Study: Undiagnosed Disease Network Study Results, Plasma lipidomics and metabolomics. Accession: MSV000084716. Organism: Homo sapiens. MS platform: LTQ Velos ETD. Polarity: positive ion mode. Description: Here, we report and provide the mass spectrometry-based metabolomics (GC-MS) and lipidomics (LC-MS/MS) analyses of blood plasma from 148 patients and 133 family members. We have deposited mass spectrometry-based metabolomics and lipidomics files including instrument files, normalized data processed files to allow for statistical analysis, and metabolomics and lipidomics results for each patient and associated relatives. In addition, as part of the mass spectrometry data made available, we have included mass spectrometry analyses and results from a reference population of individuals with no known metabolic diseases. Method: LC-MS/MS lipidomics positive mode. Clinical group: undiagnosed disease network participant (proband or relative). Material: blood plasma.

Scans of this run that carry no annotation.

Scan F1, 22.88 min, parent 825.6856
strong (>30%): 184.0677
medium (5-30%): 766.6813 807.7551 765.6876 795.9954

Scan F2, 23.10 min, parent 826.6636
strong (>30%): 184.0201
medium (5-30%): 767.6849 185.0583
weak (<5%): 766.6387

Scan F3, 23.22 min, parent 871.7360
strong (>30%): 688.5641 812.7146
medium (5-30%): 813.6915 633.4722 853.8828 689.4933 811.9247

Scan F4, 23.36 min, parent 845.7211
strong (>30%): 184.0736
medium (5-30%): 612.6088 185.0772 613.6121 521.3332 104.1071 264.2685 638.6282 521.8262 520.8330
weak (<5%): 124.9995 186.0778

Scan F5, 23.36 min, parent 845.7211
strong (>30%): 836.5731 816.1042 816.8576 837.3504
medium (5-30%): 630.8448 530.3865 827.9595 631.7943 531.2549 656.7291 184.1272 786.7489 522.1683 521.1789 607.5877 461.4110 543.4869
weak (<5%): 754.5331 753.6264 807.0381 807.8232 827.2993

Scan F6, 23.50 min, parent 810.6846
strong (>30%): 627.5889 184.0736 626.5847 751.5814 750.5781
medium (5-30%): 146.9820
weak (<5%): 262.2532

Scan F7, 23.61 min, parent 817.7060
strong (>30%): 184.0477
medium (5-30%): 185.0800 799.8032 186.0853

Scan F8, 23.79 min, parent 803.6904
strong (>30%): 184.0304
medium (5-30%): 185.0452 784.7092 785.7482

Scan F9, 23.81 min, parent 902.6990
strong (>30%): 902.7070
medium (5-30%): 184.0612 884.6689 843.6596 842.6330 883.6535
weak (<5%): 885.5657 844.6834 592.6136 603.5814 618.7067

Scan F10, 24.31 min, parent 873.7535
strong (>30%): 855.9276 635.4356 837.7590 690.6271 838.7917 856.8338
medium (5-30%): 855.0812 689.9771 815.8372 814.6617 813.8456 599.6085 590.5116 615.3785 836.3887 671.6556 632.9178 853.7177 865.0173 786.1250 575.2476 743.5559 691.6578 526.3183 673.3870 600.5656 574.4852 634.4845 844.8635 864.2664 844.2053 629.3941
weak (<5%): 761.5623 839.8306 807.8885 851.2235

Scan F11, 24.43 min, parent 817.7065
strong (>30%): 184.0395 799.7331
medium (5-30%): 185.0578 817.7086 186.0349

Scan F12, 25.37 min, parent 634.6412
strong (>30%): 265.2722 264.2689
medium (5-30%): 266.2746 283.2829 282.2796 616.6371 253.2725 252.2692 368.3893 284.2853 634.6440

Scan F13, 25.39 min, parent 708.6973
strong (>30%): 690.6710 650.6591 663.5422 632.7166 691.6007
medium (5-30%): 452.7897 411.4631 578.4787 649.7617 648.5719 651.5154 662.5492 673.3572 672.4607 623.1185 577.4689 681.7313 435.3096 449.3597 310.8932 525.1973 566.6603 604.7821 393.3984 664.6316 620.5175 665.5710 409.2527 533.2847 647.7599 424.5046 465.4586
weak (<5%): 507.8497 692.3677 673.9715 480.5226

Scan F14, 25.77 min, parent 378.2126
strong (>30%): 99.0440 123.0804 97.0643 141.0907 113.0596 360.2577 199.0943 95.0853 115.0751 236.8348 332.1817 210.9734 116.9333 112.9008
medium (5-30%): 319.1844 145.1707

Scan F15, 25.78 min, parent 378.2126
strong (>30%): 360.2134 361.2908 318.0760
medium (5-30%): 99.1158 343.2212 248.1097 319.1995 157.1309 113.0984 97.0695 140.9710 290.2292 336.3147 101.1238 123.1492 320.3257 195.1776 137.1363 342.2982 142.1884 151.1887 139.1544
weak (<5%): 334.0721 332.2597 196.2244

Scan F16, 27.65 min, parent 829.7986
strong (>30%): 570.5479 523.4719
medium (5-30%): 225.2209 272.2949 95.0851

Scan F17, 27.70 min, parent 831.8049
strong (>30%): 572.6396 571.6670 524.5879 525.5770
medium (5-30%): 570.6932 814.9170 523.5914 603.6046 549.5742 575.5763

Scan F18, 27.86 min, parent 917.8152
strong (>30%): 899.7043 900.8258 635.6521 647.6942 613.7134 661.7491 857.7978
medium (5-30%): 637.6792 660.6569 614.7913 633.6833 648.6994 578.6331 591.5571 634.6346 869.4710 649.6542 621.8895 876.0974 601.6827 537.4185 618.9527 606.0742 617.7245 619.7166 636.6537 441.2358 645.7361 859.5362 545.4816 479.6615 382.9316 577.6907 607.8065 616.8295 881.6600

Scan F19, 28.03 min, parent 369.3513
strong (>30%): 369.3482 243.2108
medium (5-30%): 287.2704 161.1460 233.1986 257.2344 135.0874 259.2154 203.1476 147.1204 189.1598 273.2506 215.1531 175.1616 229.1549 219.1815 149.1028 205.1877 247.2148 313.2642 217.2421 163.1418 285.2569 245.2157
weak (<5%): 271.2638 201.1594 299.2753 165.1256 261.3065 123.1028 191.2345 133.0343 231.2084 137.1394 187.1956 111.1248

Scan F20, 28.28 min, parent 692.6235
strong (>30%): 370.3307 369.3330 675.5757 371.3315
medium (5-30%): 674.6875 632.4610
weak (<5%): 656.4935 676.2315 324.3347 634.7019

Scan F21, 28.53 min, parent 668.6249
strong (>30%): 370.3676 371.4196 369.3793
medium (5-30%): 651.6243 650.5403 311.2518 283.3465

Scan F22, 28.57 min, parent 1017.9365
strong (>30%): 369.4380 650.7142 370.3668 649.7314 648.7089
medium (5-30%): 647.6494 493.5008 494.5363 565.5854 566.6306 368.7913
weak (<5%): 730.8141

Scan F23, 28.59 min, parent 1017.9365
strong (>30%): 369.3470 649.6409
medium (5-30%): 647.6392 493.4849 565.5492

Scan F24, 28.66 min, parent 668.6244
strong (>30%): 370.3372 371.3623 369.2934
medium (5-30%): 668.6307 283.2441 651.5416 650.6107

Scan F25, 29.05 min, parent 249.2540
strong (>30%): 132.1188 118.1370
medium (5-30%): 231.2481

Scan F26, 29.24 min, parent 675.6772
strong (>30%): 675.6812 306.2611
medium (5-30%): 305.2826 307.2893
weak (<5%): 369.3707

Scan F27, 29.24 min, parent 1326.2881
strong (>30%): 1282.0466 1309.3049 651.2971 1288.8773 1266.9882 1293.2031 676.6207 1295.7289 1297.2520 1308.1954 442.5280 1280.2703 1283.1879 1267.8828 888.3700
medium (5-30%): 1316.5648 931.0202 1247.5492 1273.4718

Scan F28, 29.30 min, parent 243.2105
strong (>30%): 147.1010 161.1236 135.0612 187.1762 149.1673 215.2060
medium (5-30%): 133.0655 121.1098 173.1772 201.1232 107.0779 159.0716 81.0596 145.1225 119.0952
weak (<5%): 161.8118 163.1677

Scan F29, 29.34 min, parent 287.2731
strong (>30%): 287.2761 175.1581
medium (5-30%): 203.1716 231.2013 189.1478 161.1411 135.1117 217.1935 191.1768 147.0910 205.2125 149.1084 165.1443
weak (<5%): 95.1189 259.2559 109.1343 163.1548 81.1126 123.0631 245.2460 137.1631 107.0186 193.2458 119.0942

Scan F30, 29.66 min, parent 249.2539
strong (>30%): 132.1593
medium (5-30%): 118.1128 231.1119
